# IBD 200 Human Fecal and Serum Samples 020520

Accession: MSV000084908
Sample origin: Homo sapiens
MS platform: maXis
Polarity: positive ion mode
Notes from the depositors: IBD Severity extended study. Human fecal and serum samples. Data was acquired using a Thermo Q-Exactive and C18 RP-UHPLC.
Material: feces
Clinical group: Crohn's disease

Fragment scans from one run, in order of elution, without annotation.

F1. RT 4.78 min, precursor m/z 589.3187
abundant (> 50 %): 464.2173,465.2239,466.2316
less abundant (10–50 %): 348.2098,467.2376,406.2122,392.1915,421.2375,343.1669,447.2157
low abundance (≤ 10 %): 405.2043,407.2142,394.2134,468.2349,299.1412,349.2052,346.1926,422.2404

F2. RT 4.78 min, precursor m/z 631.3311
abundant (> 50 %): 355.2629
less abundant (10–50 %): 356.2650,447.2417,373.2768,465.2549,463.2351,223.0938,329.1424,429.2307,325.1526
low abundance (≤ 10 %): 357.2697,371.2628,445.2223,197.0812,448.2513,449.2323,453.2543,469.2413,225.0789,228.1834,330.1533,147.0710,631.3291,227.1424,483.2649,337.2574,399.2282,147.1152,207.1377,374.2739,427.7583,466.2697,534.2234,338.2543,227.0944

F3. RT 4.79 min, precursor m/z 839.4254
abundant (> 50 %): 431.2763
less abundant (10–50 %): 429.2615,432.2813
low abundance (≤ 10 %): 430.2643,427.2462,449.2846,355.2632,433.2841

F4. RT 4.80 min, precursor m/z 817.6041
abundant (> 50 %): 355.2627,373.2733
less abundant (10–50 %): 356.2662,374.2770
low abundance (≤ 10 %): 391.2834,337.2516,371.2574

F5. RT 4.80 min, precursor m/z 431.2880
abundant (> 50 %): 429.2616
less abundant (10–50 %): 411.2257,355.2625,185.1326,149.1316,145.1020,131.0838,159.1175
low abundance (≤ 10 %): 353.2464,95.0875,428.2518,356.2625,412.2290,99.0428,173.1268,245.1533,347.1505,121.0987,299.1248

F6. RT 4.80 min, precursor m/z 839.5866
abundant (> 50 %): 431.2768
less abundant (10–50 %): 429.2616,432.2806,430.2659
low abundance (≤ 10 %): 427.2458,449.2881,355.2631

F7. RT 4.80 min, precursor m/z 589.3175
abundant (> 50 %): 464.2180,465.2247
less abundant (10–50 %): 466.2302,421.2354,348.2061,406.2121,392.1959
low abundance (≤ 10 %): 467.2343,346.1914,405.2046,447.2171,407.2169,349.2072,422.2391,301.1547,333.1837,299.1371,393.2029

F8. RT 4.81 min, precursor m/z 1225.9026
abundant (> 50 %): 373.2727,817.5821
less abundant (10–50 %): 391.2843,818.5851,355.2615,374.2767,799.5707,819.5936
low abundance (≤ 10 %): 800.5775,356.2675,392.2853,375.2811

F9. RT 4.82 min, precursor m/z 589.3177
abundant (> 50 %): 464.2178,465.2241
less abundant (10–50 %): 466.2298,348.2066,421.2357,406.2131,392.1966,346.1909
low abundance (≤ 10 %): 405.2028,447.2166,467.2373,422.2394,299.1384,349.2126,407.2146,333.1837,301.1552

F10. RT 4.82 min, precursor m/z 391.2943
abundant (> 50 %): 355.2630
less abundant (10–50 %): 213.1628,147.1161,145.1007,133.1005,119.0848,159.1161,105.0696,107.0847,121.1006,95.0851,131.0836,356.2664,161.1317,157.1007,199.1460,171.1159,173.1319,227.1788,337.2500,207.1398,109.1008,149.0956,143.0845,211.1472,241.1955,185.1327,93.0690,91.0538,187.1473,135.1167,353.2469,81.0705,225.1624,319.2440,201.1623

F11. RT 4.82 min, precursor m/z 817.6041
abundant (> 50 %): 355.2628,373.2732
less abundant (10–50 %): 356.2667,374.2754
low abundance (≤ 10 %): 391.2833,337.2520,371.2598

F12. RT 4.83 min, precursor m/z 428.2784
abundant (> 50 %): 355.2617
less abundant (10–50 %): 356.2645,373.2777,337.2497,357.2643,213.1629
low abundance (≤ 10 %): 159.1200,215.1832,241.1918,295.1056,366.1891,370.3768,249.1793,187.1400,189.1629,287.1999,319.2280

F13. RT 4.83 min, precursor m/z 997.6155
abundant (> 50 %): 589.3020
less abundant (10–50 %): 590.3028,591.3072,155.0705
low abundance (≤ 10 %): 587.2796,465.2241,929.4470,587.3146

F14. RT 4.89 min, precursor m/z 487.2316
abundant (> 50 %): 145.0483,85.0284,127.0383
less abundant (10–50 %): 163.0593,97.0283,146.0517,109.0279
low abundance (≤ 10 %): 91.0359,99.0428,197.0764,128.0462,116.0399,359.1556,209.0748,422.1743,103.0365,325.1111

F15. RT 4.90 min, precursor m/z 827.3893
abundant (> 50 %): 824.3593,824.8580,145.0481
less abundant (10–50 %): 163.0600,422.1691,825.3622,825.8707,85.0280,422.6708,665.2475,325.1152,349.0733,164.0620,319.2264,624.2954,127.0385,744.3384

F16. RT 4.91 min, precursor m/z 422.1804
abundant (> 50 %): 133.1021,261.0273,243.0187,121.0984,279.0359,263.0591,255.2098,213.0043,219.0174
less abundant (10–50 %): 273.0245,272.0591,159.1189,158.9962,147.1170,201.0014,321.0478,191.0381,149.1308,351.2326,231.0192,119.0858,200.0417,363.0617,369.2422,302.2176,341.1459,95.0840,173.1445,401.0943,107.0889,197.0793,387.2516,264.9998,219.1400,291.0320,179.1036

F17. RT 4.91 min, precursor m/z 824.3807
abundant (> 50 %): 325.1126,163.0599
less abundant (10–50 %): 319.2265,145.0484,665.2563
low abundance (≤ 10 %): 487.1651,326.1162,320.2280,327.1193,624.3068

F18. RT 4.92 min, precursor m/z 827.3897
abundant (> 50 %): 824.3547,163.0599,824.8689,85.0279,422.1694,145.0515
less abundant (10–50 %): 127.0376,665.2524,825.8664,320.2314,325.1137,422.6681,97.0280,825.3517,349.0625

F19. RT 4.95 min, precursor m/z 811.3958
abundant (> 50 %): 163.0588,145.0496
less abundant (10–50 %): 325.1148,321.2302,326.1146,327.1160,319.2239,147.0549,127.0400,165.0670,146.0516,164.0630,357.2820,320.2347,309.1224,85.0281,328.1246,479.1911,466.2807,794.3786

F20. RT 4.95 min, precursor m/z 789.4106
abundant (> 50 %): 147.0643,129.0542
less abundant (10–50 %): 309.1176,273.0960,319.2236,85.0280,255.0858
low abundance (≤ 10 %): 145.0504,163.0597,465.2867,148.0679,111.0431

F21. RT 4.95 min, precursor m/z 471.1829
abundant (> 50 %): 85.0283,129.0537
less abundant (10–50 %): 71.0489,147.0640,427.2436,111.0435,468.3104
low abundance (≤ 10 %): 428.2474,127.0393,343.1252,148.0667,255.0855,429.2514,97.0273,75.0447,390.1895,209.0840,101.0603,83.0480,145.0468,408.2048,273.1006,469.3244

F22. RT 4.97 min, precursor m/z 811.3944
abundant (> 50 %): 163.0598,147.0605,145.0488
less abundant (10–50 %): 808.8646,85.0279,129.0557,414.1713,146.0514

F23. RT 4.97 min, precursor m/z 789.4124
abundant (> 50 %): 147.0643,129.0542
less abundant (10–50 %): 309.1178,85.0284,273.0967
low abundance (≤ 10 %): 255.0854,163.0611,465.2882,127.0372,145.0481,71.0497,319.2254,148.0676,310.1216,111.0441,325.1124

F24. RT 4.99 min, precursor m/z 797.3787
abundant (> 50 %): 127.0396,711.9464,158.9656

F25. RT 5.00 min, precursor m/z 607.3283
abundant (> 50 %): 166.0856
less abundant (10–50 %): 291.1708,180.1026,148.0746,303.1701,167.0880,411.1934,301.1543,533.1848
low abundance (≤ 10 %): 273.1545,287.1353,480.1266,305.1495,295.1483,292.1740,357.1452,181.0800,551.1932,482.2291,515.1638,149.0796,165.0510,516.1866,113.0563,197.0672,347.1598,493.2258,141.0888,429.2101,304.1785

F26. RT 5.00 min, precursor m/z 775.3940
abundant (> 50 %): 145.0492,163.0589,319.2260,133.0480,295.1029
less abundant (10–50 %): 325.1133,115.0379,259.0798,320.2308,127.0384,85.0314,296.1100,146.0512,164.0621,241.0690,97.0284
low abundance (≤ 10 %): 451.2673,301.2137,273.2240,487.1838,73.0261,318.1361,365.1773,463.2600,321.2315,260.0833

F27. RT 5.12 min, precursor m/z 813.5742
abundant (> 50 %): 353.2469,389.2682,371.2576
less abundant (10–50 %): 811.3766,390.2754,335.2351,354.2499,372.2578,271.1702,407.2823
low abundance (≤ 10 %): 336.2355,245.1544,272.1753,355.2530

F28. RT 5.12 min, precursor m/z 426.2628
abundant (> 50 %): 353.2477
less abundant (10–50 %): 371.2620,354.2505,335.2372,317.2238,271.1701,245.1528,389.2677,275.1747,251.1242,227.1427,246.1540,95.0543
low abundance (≤ 10 %): 237.1098,337.2416,416.2377,209.1359,354.7924,165.1070,372.2614,325.2550,139.0731,417.2428

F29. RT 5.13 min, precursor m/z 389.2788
abundant (> 50 %): 335.2377,353.2464,95.0846,317.2269,133.0998,157.1006,183.1164,145.1004,197.1322,175.1114,119.0855,211.1460,227.1416,105.0700,169.1001
less abundant (10–50 %): 185.1315,131.0846,245.1539,159.1170,225.1617,253.1572,243.1357,93.0700,143.0848,107.0852,235.1461,209.1294,201.1266,311.1971,199.1471,121.1006,135.1171,123.0804,354.2517,225.1265,297.1872

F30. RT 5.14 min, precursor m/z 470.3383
abundant (> 50 %): 429.2627
less abundant (10–50 %): 430.2635
low abundance (≤ 10 %): 133.0967,235.1614,237.1635,236.1673,137.0566,81.0666,119.0844,415.2210,105.0702,135.1234,448.2633,447.2665,195.1382
